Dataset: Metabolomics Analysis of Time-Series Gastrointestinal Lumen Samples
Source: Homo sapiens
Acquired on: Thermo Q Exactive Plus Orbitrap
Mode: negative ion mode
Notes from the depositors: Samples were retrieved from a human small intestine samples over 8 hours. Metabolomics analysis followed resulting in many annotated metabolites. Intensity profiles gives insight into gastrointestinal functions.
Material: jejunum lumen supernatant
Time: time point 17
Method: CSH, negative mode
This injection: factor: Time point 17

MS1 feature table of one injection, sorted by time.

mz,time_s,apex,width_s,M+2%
129.0906,466,1.1e5,2,-
213.0192,467,1.5e5,7,-
370.2429,467,1.2e5,7,-
135.0344,467,2.1e5,6,-
220.9948,467,1.3e5,8,-
322.9474,467,1.2e5,2,-
549.5598,467,1.2e5,8,-
118.9679,467,1.1e5,6,-
157.0142,467,1.0e5,2,-
215.0810,467,9.8e4,6,-
577.4129,468,2.1e5,6,-
213.0146,468,7.9e4,7,-
140.9841,468,1.5e5,3,-
137.0258,468,1.5e5,2,-
188.9702,468,1.0e5,9,-
135.0344,469,2.2e5,3,-
297.1521,469,1.0e5,5,-
138.0180,469,1.0e5,7,-
212.0473,469,2.5e5,3,-
256.9563,470,1.0e5,3,-
119.0235,470,9.6e4,9,-
212.0960,470,2.1e5,3,-
398.9856,470,1.0e5,7,-
141.0469,471,1.4e5,6,-
137.0259,472,2.1e5,3,-
157.0854,472,1.4e5,4,-
212.0994,472,2.0e5,13,-
705.5505,472,1.2e5,3,-
226.0896,473,1.3e5,2,-
450.3136,473,1.1e5,2,-
212.9268,473,3.3e5,2,-
211.2263,473,2.9e5,2,-
135.0343,473,2.1e5,6,-
426.9322,473,1.7e5,4,-
156.9420,474,1.3e5,6,-
212.1272,475,8.8e5,2,-
214.0800,475,9.0e5,3,-
212.1026,475,1.9e5,5,-
212.0478,475,1.7e5,6,-
220.0190,475,1.1e5,5,-
508.3482,475,9.5e4,5,-
508.9347,476,1.1e5,7,-
262.9262,476,1.1e5,9,-
212.0959,477,2.0e5,6,-
398.9854,477,1.1e5,2,-
217.0379,477,1.1e5,9,-
128.0030,477,1.1e5,6,-
300.9111,477,1.1e5,3,-
658.5899,478,1.3e5,3,-
418.9660,478,1.0e5,3,-
140.9840,478,1.7e5,2,-
135.0343,479,2.2e5,6,-
288.0298,479,1.1e5,5,-
232.9782,480,1.7e5,8,-
140.9997,480,7.3e5,6,-
141.0455,481,1.7e5,10,-
139.0054,482,4.2e5,4,-
211.2264,482,1.4e5,2,-
136.9896,482,1.1e5,3,-
670.5896,482,7.0e5,5,40
694.6340,482,3.8e5,4,-
680.6182,482,1.5e5,4,-
619.4601,483,2.3e5,3,-
325.1832,483,1.7e5,7,-
697.6083,483,1.4e5,3,-
507.3733,483,1.2e5,6,-
171.1376,483,1.7e5,4,-
447.2168,483,1.1e5,9,-
137.0259,484,1.7e5,11,-
215.0812,484,1.2e5,5,-
114.9347,484,9.9e4,10,-
140.9996,484,7.0e5,4,-
673.5915,484,1.0e5,4,-
212.0518,485,3.0e5,3,-
211.0661,485,1.0e5,4,-
426.9807,485,1.1e5,2,-
212.0419,485,1.0e5,4,-
464.9171,485,1.1e5,2,-
316.9832,486,1.2e5,2,-
334.1056,486,1.1e5,14,-
121.0279,486,1.6e5,2,-
137.0259,487,2.1e5,6,-
300.9112,487,1.1e5,7,-
262.9262,487,1.1e5,9,-
212.0136,488,6.5e5,3,-
213.1326,488,1.5e5,6,-
212.0994,488,2.0e5,25,-
211.2265,488,1.8e5,8,-
288.9077,488,1.4e5,5,-
215.0808,489,1.1e5,4,-
140.9847,489,2.1e5,10,-
212.0958,490,2.4e5,7,-
192.9571,490,1.1e5,5,-
135.0342,491,2.5e5,4,-
137.0259,491,1.9e5,4,-
215.0812,491,1.1e5,3,-
409.2434,491,1.1e5,3,-
213.0197,492,1.5e5,10,-
291.0427,492,1.3e5,4,-
256.0819,492,1.0e5,16,-
370.2426,493,1.2e5,5,-
683.5814,493,1.4e5,4,-
300.0084,493,1.1e5,6,-
282.2509,494,1.3e5,6,-
213.1358,495,1.4e5,4,-
439.2822,495,1.3e5,2,-
213.0225,495,1.3e5,3,-
819.6383,495,1.1e5,3,-
135.0342,495,2.0e5,5,-
292.9450,495,1.2e5,6,-
374.8933,496,1.0e5,7,-
140.9996,496,7.8e5,3,-
322.9473,496,1.3e5,3,-
115.9191,497,1.2e5,4,-
404.9502,498,1.2e5,5,-
379.2671,498,1.0e5,9,-
212.9265,498,2.7e5,9,-
135.0342,498,2.5e5,3,-
137.0259,498,2.2e5,6,-
412.9166,498,1.0e5,18,-
344.9293,499,2.1e5,7,-
157.0855,499,1.3e5,3,-
507.3726,499,1.4e5,3,-
196.0239,499,1.3e5,3,-
211.2260,500,2.1e5,5,-
213.0219,500,1.5e5,2,-
215.0811,500,1.1e5,3,-
708.6500,501,3.2e5,5,-
139.0055,501,2.9e5,4,-
685.6087,501,2.6e5,4,-
140.9854,501,2.0e5,4,-
687.6056,501,1.2e5,2,-
434.3375,501,1.3e5,2,-
684.6053,502,5.4e5,4,-
212.0210,502,7.2e5,5,-
143.1062,502,3.3e5,42,-
141.0451,502,1.8e5,18,-
233.9232,502,1.5e5,2,-
292.9450,502,1.1e5,7,-
140.9997,503,7.8e5,4,-
135.0342,503,2.4e5,7,-
298.1291,503,2.0e5,15,-
686.6042,503,1.7e5,4,-
709.6540,503,1.5e5,3,-
262.9265,503,1.1e5,4,-
440.9477,503,1.1e5,3,-
500.9150,503,8.4e4,13,-
212.0506,504,2.6e5,13,-
140.9840,504,1.9e5,7,-
141.0220,505,1.5e5,8,-
270.9743,505,1.0e5,8,-
213.1359,506,1.7e5,4,-
213.0202,506,1.6e5,13,-
212.1097,506,8.5e4,4,-
494.9194,506,1.1e5,8,-
121.0279,507,1.7e5,4,-
199.1693,507,1.3e5,6,-
215.0811,507,1.2e5,4,-
212.0992,508,1.9e5,5,-
137.0259,508,1.8e5,3,-
126.0908,508,1.5e5,2,-
143.1062,509,3.5e5,7,-
192.9571,509,1.0e5,3,-
262.9261,509,9.1e4,2,-
135.0343,509,2.3e5,4,-
215.0809,510,8.6e4,4,-
176.9823,511,1.9e5,2,-
382.9141,511,1.3e5,4,-
213.0891,511,1.8e5,3,-
141.0218,511,1.8e5,6,-
138.0181,511,9.0e4,11,-
212.0511,513,2.0e5,9,-
213.1351,513,1.7e5,3,-
316.1032,514,1.8e5,4,-
121.0279,514,1.6e5,5,-
316.9834,514,1.3e5,12,-
137.0260,515,2.0e5,11,-
426.9810,515,1.2e5,3,-
213.1321,515,1.3e5,8,-
224.0221,515,1.1e5,4,-
363.2563,515,1.0e5,3,-
166.9822,515,1.2e5,1,-
492.3609,516,2.3e5,5,-
396.9296,516,2.1e5,4,-
213.0188,516,1.6e5,2,-
705.5514,516,1.2e5,5,-
404.8960,516,1.2e5,3,-
256.9560,516,1.2e5,10,-
445.3526,516,1.1e5,9,-
212.0959,516,2.5e5,24,-
135.0344,516,2.2e5,6,-
155.9455,516,1.6e5,4,-
374.8935,517,1.4e5,3,-
129.0905,517,1.2e5,6,-
465.3235,517,9.5e4,4,-
211.2262,517,2.6e5,6,-
212.9267,517,2.6e5,6,-
141.0465,517,1.7e5,4,-
231.9778,517,1.1e5,2,-
215.0810,517,9.1e4,6,-
